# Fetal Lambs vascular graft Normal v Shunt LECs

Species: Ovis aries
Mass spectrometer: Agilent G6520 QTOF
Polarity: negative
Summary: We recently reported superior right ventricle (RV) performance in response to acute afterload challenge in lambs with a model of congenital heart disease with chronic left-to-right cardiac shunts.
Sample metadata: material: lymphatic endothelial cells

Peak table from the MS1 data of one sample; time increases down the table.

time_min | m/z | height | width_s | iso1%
14.13 | 192.997 | 2.0e3 | 12 | -
14.15 | 170.832 | 3.3e3 | 111 | -
14.15 | 246.899 | 1.6e3 | 17 | -
14.18 | 256.907 | 2.0e3 | 26 | -
14.18 | 398.795 | 1.4e3 | 5 | -
14.23 | 207.008 | 3.0e3 | 47 | -
14.23 | 352.863 | 1.6e3 | 41 | -
14.23 | 412.816 | 1.6e3 | 26 | -
14.25 | 190.946 | 1.7e3 | 30 | -
14.25 | 392.856 | 1.4e3 | 14 | -
14.26 | 956.974 | 2.4e3 | 755 | -
14.26 | 192.994 | 1.9e3 | 14 | -
14.26 | 212.937 | 1.5e3 | 40 | -
14.28 | 348.909 | 1.4e3 | 8 | -
14.30 | 207.005 | 2.4e3 | 7 | -
14.31 | 242.957 | 4.0e3 | 39 | -
14.31 | 957.968 | 3.5e3 | 755 | -
14.31 | 414.810 | 1.4e3 | 26 | -
14.36 | 605.994 | 1.4e3 | 40 | -
14.38 | 172.830 | 2.6e3 | 134 | -
14.40 | 221.017 | 4.6e3 | 12 | -
14.41 | 946.663 | 1.4e3 | 22 | -
14.45 | 244.964 | 1.8e3 | 29 | -
14.45 | 143.107 | 1.6e3 | 229 | -
14.48 | 840.700 | 2.0e3 | 40 | -
14.50 | 434.853 | 1.4e3 | 7 | -
14.51 | 628.770 | 2.1e3 | 17 | -
14.51 | 408.851 | 1.7e3 | 39 | -
14.51 | 134.875 | 1.6e3 | 72 | -
14.60 | 585.848 | 2.0e3 | 15 | -
14.61 | 519.878 | 3.1e3 | 14 | 14
14.63 | 189.933 | 2.6e3 | 10 | -
14.63 | 223.968 | 1.6e3 | 16 | -
14.63 | 691.812 | 1.5e3 | 13 | -
14.63 | 246.900 | 1.3e3 | 25 | -
14.65 | 201.986 | 3.9e3 | 14 | 18
14.65 | 222.015 | 3.6e3 | 13 | -
14.65 | 452.939 | 2.3e3 | 11 | -
14.65 | 442.111 | 2.0e3 | 14 | 41
14.65 | 283.931 | 1.9e3 | 17 | -
14.65 | 323.926 | 1.5e3 | 6 | -
14.66 | 243.996 | 3.5e3 | 14 | -
14.66 | 346.976 | 3.4e3 | 10 | -
14.66 | 242.965 | 2.8e3 | 343 | -
14.66 | 558.901 | 2.2e3 | 10 | -
14.66 | 492.932 | 2.0e3 | 10 | -
14.66 | 535.851 | 1.9e3 | 18 | -
14.66 | 329.931 | 1.5e3 | 15 | -
14.66 | 400.791 | 1.4e3 | 20 | -
14.68 | 307.950 | 5.2e3 | 14 | -
14.68 | 303.012 | 4.6e3 | 8 | 14
14.68 | 263.956 | 3.7e3 | 13 | -
14.68 | 495.862 | 2.7e3 | 14 | -
14.68 | 429.887 | 2.4e3 | 16 | -
14.68 | 386.969 | 1.9e3 | 10 | -
14.68 | 558.907 | 1.8e3 | 11 | -
14.68 | 179.009 | 1.6e3 | 15 | -
14.70 | 183.975 | 3.1e3 | 13 | -
14.70 | 181.959 | 1.6e3 | 13 | -
14.73 | 323.923 | 1.9e3 | 9 | -
14.78 | 168.836 | 2.0e3 | 156 | -
14.78 | 179.013 | 1.3e3 | 6 | -
14.83 | 283.263 | 3.5e3 | 754 | -
14.83 | 272.088 | 1.5e3 | 15 | -
14.85 | 179.006 | 1.5e3 | 5 | -
14.86 | 394.003 | 2.0e3 | 17 | 25
14.88 | 248.972 | 5.2e3 | 109 | -
14.90 | 350.039 | 3.9e3 | 16 | 21
14.91 | 372.021 | 2.7e3 | 17 | -
14.91 | 387.993 | 1.3e3 | 17 | -
14.96 | 244.962 | 2.0e3 | 38 | -
15.00 | 192.997 | 2.2e3 | 53 | -
15.00 | 295.053 | 1.4e3 | 5 | -
15.05 | 522.804 | 2.7e3 | 49 | -
15.05 | 352.863 | 1.4e3 | 66 | -
15.08 | 548.147 | 2.1e3 | 10 | -
15.08 | 256.900 | 1.6e3 | 9 | -
15.08 | 412.816 | 1.6e3 | 30 | -
15.08 | 392.006 | 1.5e3 | 21 | -
15.08 | 408.854 | 1.4e3 | 7 | -
15.10 | 376.032 | 2.4e3 | 22 | -
15.10 | 415.022 | 1.8e3 | 23 | -
15.10 | 457.032 | 1.4e3 | 26 | -
15.11 | 172.957 | 2.9e3 | 89 | -
15.11 | 480.992 | 2.3e3 | 22 | -
15.11 | 171.138 | 1.6e3 | 174 | -
15.11 | 312.877 | 1.5e3 | 51 | -
15.13 | 448.795 | 1.6e3 | 10 | -
15.16 | 295.039 | 3.1e3 | 6 | 30
15.16 | 267.092 | 1.7e3 | 14 | -
15.18 | 244.957 | 2.1e3 | 23 | -
15.20 | 206.912 | 2.8e3 | 55 | -
15.20 | 644.743 | 1.4e3 | 47 | -
15.21 | 179.013 | 1.8e3 | 33 | -
15.23 | 456.833 | 3.3e3 | 53 | -
15.23 | 412.823 | 1.3e3 | 4 | -
15.25 | 472.812 | 3.1e3 | 46 | -
15.25 | 578.773 | 1.5e3 | 48 | -
15.26 | 424.832 | 1.6e3 | 45 | 25
15.26 | 98.952 | 1.5e3 | 178 | -
15.31 | 82.975 | 1.4e3 | 55 | -
15.33 | 258.918 | 1.4e3 | 21 | -
15.35 | 517.001 | 1.5e3 | 12 | -
15.35 | 398.796 | 1.4e3 | 8 | -
15.36 | 329.090 | 4.8e3 | 13 | -
15.36 | 389.056 | 4.1e3 | 8 | -
15.36 | 351.073 | 3.6e3 | 12 | -
15.36 | 273.125 | 2.4e3 | 9 | 19
15.36 | 256.898 | 2.2e3 | 39 | -
15.36 | 1040.037 | 1.6e3 | 103 | -
15.36 | 239.058 | 1.6e3 | 6 | -
15.36 | 433.016 | 1.4e3 | 10 | -
15.38 | 367.046 | 2.0e3 | 9 | -
15.38 | 538.983 | 1.5e3 | 11 | -
15.38 | 366.983 | 1.5e3 | 11 | -
15.38 | 495.013 | 1.4e3 | 10 | -
15.40 | 154.940 | 2.3e3 | 10 | -
15.40 | 345.067 | 1.7e3 | 11 | -
15.40 | 222.886 | 1.6e3 | 12 | -
15.40 | 395.063 | 1.4e3 | 13 | -
15.40 | 180.950 | 1.4e3 | 9 | -
15.40 | 228.125 | 1.3e3 | 11 | -
15.41 | 400.858 | 3.0e3 | 16 | -
15.43 | 351.011 | 4.0e3 | 10 | -
15.43 | 328.854 | 1.7e3 | 6 | -
15.46 | 207.067 | 2.4e3 | 90 | -
15.46 | 159.066 | 2.2e3 | 10 | -
15.46 | 132.936 | 1.4e3 | 46 | -
15.48 | 260.880 | 3.5e3 | 50 | -
15.48 | 412.816 | 1.5e3 | 16 | -
15.50 | 232.010 | 3.2e3 | 10 | -
15.50 | 187.097 | 2.9e3 | 8 | -
15.50 | 554.754 | 1.6e3 | 41 | -
15.50 | 201.112 | 1.6e3 | 14 | -
15.50 | 594.748 | 1.5e3 | 32 | -
15.51 | 366.843 | 4.6e3 | 50 | -
15.51 | 538.779 | 2.3e3 | 47 | -
15.53 | 173.082 | 1.7e3 | 11 | -
15.53 | 145.052 | 1.5e3 | 10 | -
15.55 | 206.914 | 2.7e3 | 13 | -
15.55 | 112.041 | 1.5e3 | 14 | -
15.55 | 180.952 | 1.5e3 | 20 | -
15.56 | 147.029 | 4.5e3 | 10 | -
15.56 | 131.034 | 2.6e3 | 9 | -
15.58 | 222.889 | 1.6e3 | 9 | -
15.61 | 244.962 | 4.5e3 | 16 | -
15.61 | 366.894 | 2.5e3 | 6 | -
15.61 | 194.965 | 1.5e3 | 10 | -
15.63 | 260.937 | 3.5e3 | 11 | -
15.63 | 73.030 | 3.2e3 | 11 | -
15.63 | 448.790 | 3.2e3 | 39 | -
15.63 | 179.003 | 2.2e3 | 5 | -
15.63 | 382.872 | 1.8e3 | 7 | -
15.63 | 422.865 | 1.5e3 | 6 | -
15.65 | 154.976 | 3.9e3 | 4 | -
15.65 | 181.005 | 1.3e3 | 9 | -
15.65 | 657.100 | 1.3e3 | 15 | -
15.66 | 635.118 | 2.8e3 | 14 | -
15.68 | 342.826 | 3.2e3 | 39 | -
15.68 | 382.818 | 2.5e3 | 43 | -
15.68 | 472.826 | 1.6e3 | 9 | -
15.70 | 254.899 | 2.4e3 | 57 | -
15.70 | 71.014 | 1.4e3 | 14 | -
15.73 | 176.985 | 2.6e3 | 19 | -
15.73 | 236.862 | 1.9e3 | 25 | -
15.73 | 201.024 | 1.3e3 | 16 | -
15.76 | 747.939 | 2.2e3 | 6 | -
15.76 | 741.925 | 1.7e3 | 6 | -
15.76 | 222.887 | 1.7e3 | 16 | -
15.78 | 639.046 | 4.8e3 | 9 | 21
15.78 | 202.071 | 3.8e3 | 14 | -
15.78 | 669.016 | 3.5e3 | 9 | 51
15.78 | 771.977 | 3.2e3 | 11 | 27
15.78 | 677.003 | 2.9e3 | 9 | 43
15.78 | 666.512 | 1.9e3 | 8 | -
15.78 | 661.032 | 1.6e3 | 7 | -
15.78 | 731.969 | 1.5e3 | 6 | -
15.78 | 831.915 | 1.4e3 | 12 | 37
15.80 | 693.999 | 3.4e3 | 11 | -
15.80 | 655.023 | 3.2e3 | 7 | 48
15.80 | 793.955 | 2.2e3 | 12 | -
15.80 | 684.993 | 2.0e3 | 18 | 42
15.80 | 156.975 | 1.6e3 | 10 | -
15.80 | 961.567 | 1.5e3 | 7 | -
15.81 | 628.556 | 3.7e3 | 10 | -
15.81 | 111.020 | 3.0e3 | 13 | -
15.81 | 809.933 | 1.6e3 | 12 | -
15.81 | 585.049 | 1.6e3 | 12 | -
15.81 | 156.979 | 1.6e3 | 11 | -
15.81 | 650.538 | 1.5e3 | 5 | -
15.81 | 384.982 | 1.3e3 | 13 | -
15.83 | 235.006 | 3.7e3 | 144 | -
15.83 | 628.561 | 3.1e3 | 10 | -
15.83 | 279.232 | 3.0e3 | 440 | -
15.83 | 414.814 | 1.8e3 | 34 | -
15.83 | 695.999 | 1.6e3 | 7 | -
15.85 | 706.991 | 3.3e3 | 13 | 28
15.85 | 755.993 | 1.5e3 | 14 | -
15.86 | 587.029 | 4.2e3 | 13 | 20
15.86 | 807.952 | 3.1e3 | 6 | -
